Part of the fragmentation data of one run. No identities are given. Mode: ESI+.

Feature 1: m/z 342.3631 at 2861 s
strong (>30%): 282.331

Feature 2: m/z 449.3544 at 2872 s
strong (>30%): 141.043 142.028 289.059 290.150 291.124
medium (5-30%): 85.019 86.120 99.045 143.028 148.956 307.174 308.159 309.180 431.418

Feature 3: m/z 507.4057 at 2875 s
strong (>30%): 462.501 490.541
medium (5-30%): 181.235 225.056 232.069 236.147 253.072 265.249 271.058 314.233 329.359 405.342 423.300 433.356 448.408 460.832 463.313 465.277 471.546 477.422 488.976 498.952
weak (<5%): 356.248 419.436 495.668

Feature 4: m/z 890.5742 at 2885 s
strong (>30%): 286.995 629.814 630.662 803.824 814.802 831.774 832.670 854.596 872.792
medium (5-30%): 275.263 288.109 520.411 525.597 585.705 627.820 628.750 631.756 642.733 648.693 682.540 689.610 723.624 726.645 732.969 750.750 771.173 792.915 808.705 809.675 810.679 813.680 827.924 830.501 848.118 855.682 873.567

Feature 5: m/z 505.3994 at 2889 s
strong (>30%): 487.509
medium (5-30%): 283.059 331.320 431.361 445.520 447.396 459.536 460.415 461.443 475.493 486.759 496.862
weak (<5%): 379.680 399.893 401.360 449.733

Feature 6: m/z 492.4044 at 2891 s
strong (>30%): 149.023 264.268
medium (5-30%): 252.268 282.280 474.468
weak (<5%): 91.957 114.920 152.130 152.978 200.848 419.758 479.474

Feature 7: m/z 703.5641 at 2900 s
strong (>30%): 184.025
medium (5-30%): 185.029 186.025 685.679

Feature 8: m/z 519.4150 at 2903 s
strong (>30%): 501.599
medium (5-30%): 264.274 373.367 393.279 429.382 459.522 461.395 463.422 473.667 475.489 477.663 483.720 502.587 511.129
weak (<5%): 491.591

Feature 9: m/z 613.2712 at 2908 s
strong (>30%): 239.182 596.180
medium (5-30%): 339.986

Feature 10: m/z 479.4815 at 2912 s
strong (>30%): 109.055 111.057 123.100 125.095 151.132 165.120 193.170 434.415 461.519
medium (5-30%): 95.090 97.083 127.087 137.075 139.186 140.182 153.129 163.120 167.181 179.150 191.219 207.232 221.180 225.167 237.252 249.231 323.131 373.082 377.432 390.826 401.486 405.486 423.522 435.664 447.527 462.558
weak (<5%): 420.661

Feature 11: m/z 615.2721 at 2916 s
strong (>30%): 598.280
medium (5-30%): 239.238 240.284 241.214 342.047 596.280 597.515
weak (<5%): 340.095

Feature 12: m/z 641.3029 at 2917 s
strong (>30%): 517.600
medium (5-30%): 351.374 355.388 495.598 581.584 583.693 585.541 596.485 623.010 623.648 624.615
weak (<5%): 195.194 500.734 523.657 524.770

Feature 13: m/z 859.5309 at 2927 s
strong (>30%): 283.010 577.643 599.633
medium (5-30%): 617.666

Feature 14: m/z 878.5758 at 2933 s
strong (>30%): 700.843 724.612 791.571 860.875
medium (5-30%): 184.164 381.991 394.484 397.380 509.478 544.056 549.334 568.657 577.672 580.597 596.312 617.658 618.617 620.899 624.540 647.748 666.562 693.789 748.509 772.675 776.490 780.850 790.769 792.588 803.422 815.872 820.796 840.543 844.867 848.860 850.686 861.812

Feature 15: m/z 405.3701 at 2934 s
strong (>30%): 293.241
medium (5-30%): 294.233 387.438

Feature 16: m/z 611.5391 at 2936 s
strong (>30%): 203.218 269.291 355.066 356.107 357.211 593.595 594.660
medium (5-30%): 131.053 135.108 147.107 149.156 171.102 175.194 177.128 185.091 187.131 199.191 213.180 215.181 219.070 233.270 241.247 271.275 283.243 287.313 289.278 340.173 357.869 379.450 473.524 492.574 548.768 551.481 553.517 554.278 578.357

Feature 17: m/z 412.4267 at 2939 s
strong (>30%): 301.141
medium (5-30%): 171.005 189.016

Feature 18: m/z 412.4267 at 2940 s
strong (>30%): 301.121 394.379 395.378
medium (5-30%): 151.121 167.114 189.030 271.223 298.313 310.297 321.352 324.381 352.424 367.331 371.381 376.771 403.490
weak (<5%): 267.314 313.085 368.400 396.489

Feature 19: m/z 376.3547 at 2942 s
strong (>30%): 293.186 302.186 376.354
medium (5-30%): 253.823 292.202

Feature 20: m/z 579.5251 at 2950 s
strong (>30%): 239.177 240.220 265.286 266.245 267.312 561.681
medium (5-30%): 121.124 124.090 135.032 136.074 137.047 139.046 149.150 150.103 151.134 220.277 221.264 237.293 238.267 247.220 293.273 294.290 321.371 322.327 323.342 324.322 341.372 504.568 505.528 519.537 521.457 522.866 523.565 524.483 562.692 570.978

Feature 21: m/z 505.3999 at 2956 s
strong (>30%): 487.519
medium (5-30%): 179.157 193.166 329.380 337.082 393.261 445.517 447.345 448.407 449.487 460.534 488.558 497.217
weak (<5%): 211.111

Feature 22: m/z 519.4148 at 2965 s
strong (>30%): 501.526
medium (5-30%): 263.318 459.552 502.419

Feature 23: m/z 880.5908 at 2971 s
strong (>30%): 286.942
medium (5-30%): 450.422 577.662 620.661 695.781 793.446 794.424 818.765 821.546 822.737 853.485 862.736
weak (<5%): 284.127 384.334 537.664 597.351 603.715 628.603 728.788 852.613

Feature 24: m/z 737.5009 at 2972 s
strong (>30%): 184.073
medium (5-30%): 185.077 198.148 340.322 596.474

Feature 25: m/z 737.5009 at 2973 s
strong (>30%): 184.054 552.717 596.585
medium (5-30%): 198.195 551.646 595.594 639.618 662.714 679.524 718.813 719.801
weak (<5%): 691.742 702.915

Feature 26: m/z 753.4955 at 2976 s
strong (>30%): 184.010 694.720 735.700
medium (5-30%): 185.023 235.172 253.173 316.256 321.287 328.401 385.443 393.426 419.004 449.534 570.929 581.120 595.514 612.615 624.520 628.631 647.749 653.888 656.671 659.878 678.504 679.823 680.620 683.601 693.608 695.711 706.680 708.740 717.074 718.522 721.934 737.035 744.619

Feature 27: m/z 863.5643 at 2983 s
strong (>30%): 603.768 678.714 845.609
medium (5-30%): 521.744 538.720 539.730 581.542 666.241 677.829 701.891 724.127 732.646 743.489 765.635 804.868 805.827
weak (<5%): 207.968 660.808 690.888 719.797 785.803 787.713

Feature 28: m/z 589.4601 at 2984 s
strong (>30%): 531.537 571.611
medium (5-30%): 133.111 163.123 209.163 251.294 265.265 270.844 325.388 327.359 339.390 353.397 513.557 529.631 530.722 533.435 553.705 554.823 572.616 575.617 580.483
weak (<5%): 135.110 151.097 156.023 515.657 544.802

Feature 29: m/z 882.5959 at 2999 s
strong (>30%): 577.610
medium (5-30%): 287.031 287.961 559.831 603.689 724.542 742.733 808.682 823.595 824.587 836.783 864.735
weak (<5%): 500.656 670.541 697.586 746.826 822.440 847.946

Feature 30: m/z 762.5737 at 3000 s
strong (>30%): 184.073
medium (5-30%): 185.077 577.518

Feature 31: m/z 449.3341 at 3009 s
strong (>30%): 141.092 142.083 289.096 290.161 291.218 308.176 431.446
medium (5-30%): 85.082 99.025 143.136 149.086 151.132 269.313 307.221 309.243 325.345 351.389 389.472 391.461 404.342 413.429 432.419 441.195
weak (<5%): 97.078 100.099 123.139 165.127 177.221 221.236 375.457 433.168

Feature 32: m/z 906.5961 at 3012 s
strong (>30%): 355.169 359.179 375.297 429.163 501.423 627.713 628.557 629.738 649.647 678.832 685.604 698.751 700.747 752.715 768.760 788.841 830.844 848.900 861.767 888.273 889.014 889.909
medium (5-30%): 184.007 255.223 417.468 463.319 569.426 644.758 648.659 704.729 720.814 834.403 847.789 874.929 879.783 886.977

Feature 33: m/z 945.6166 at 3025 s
strong (>30%): 319.122 627.731 685.632 927.122
medium (5-30%): 243.003 363.153 493.691 530.726 544.682 555.796 576.791 605.439 638.534 640.708 641.381 647.996 701.708 702.631 704.619 705.915 719.579 740.881 783.810 805.142 814.906 827.877 848.330 849.673 863.880 873.868 885.894 886.747 887.931 910.985 927.769 929.054

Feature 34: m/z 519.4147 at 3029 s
strong (>30%): 501.478
medium (5-30%): 281.162 459.489 461.496 474.478 502.490
weak (<5%): 263.221

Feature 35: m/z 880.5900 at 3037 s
strong (>30%): 184.073
medium (5-30%): 117.956 125.000 237.094 258.791 273.953 324.076 465.232 490.827 509.204 688.380 688.903 738.797 793.470
weak (<5%): 230.066 410.194 574.879

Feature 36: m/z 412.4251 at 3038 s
strong (>30%): 301.141
medium (5-30%): 171.005 189.016 300.326 370.404 394.406

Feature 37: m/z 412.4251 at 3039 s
strong (>30%): 300.299 301.177 394.423 395.401
medium (5-30%): 111.110 189.036 197.131 313.175 324.293 340.384 349.251 356.247 367.452 376.695 377.431
weak (<5%): 100.078 143.120 155.100 280.181 338.854 366.447 385.907

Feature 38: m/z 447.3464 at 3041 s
strong (>30%): 141.057 289.109 307.163
medium (5-30%): 85.074 99.032 148.983

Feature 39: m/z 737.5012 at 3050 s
strong (>30%): 639.440
medium (5-30%): 184.073 299.143 327.175 345.185

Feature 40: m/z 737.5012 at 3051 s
strong (>30%): 639.525
medium (5-30%): 483.481 552.580 678.551 679.563
weak (<5%): 482.466

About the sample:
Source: Homo sapiens
MS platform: LTQ Orbitrap Velos
Study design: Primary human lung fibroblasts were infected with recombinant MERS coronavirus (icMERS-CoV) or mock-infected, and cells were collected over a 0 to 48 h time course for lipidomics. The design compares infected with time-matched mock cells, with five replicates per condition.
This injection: method: lipidomics LC-MS/MS, positive mode, HSS T3, LTQ Orbitrap Velos; material: primary lung fibroblasts; time: 48 h; treatment: icMERS-CoV infection
Project: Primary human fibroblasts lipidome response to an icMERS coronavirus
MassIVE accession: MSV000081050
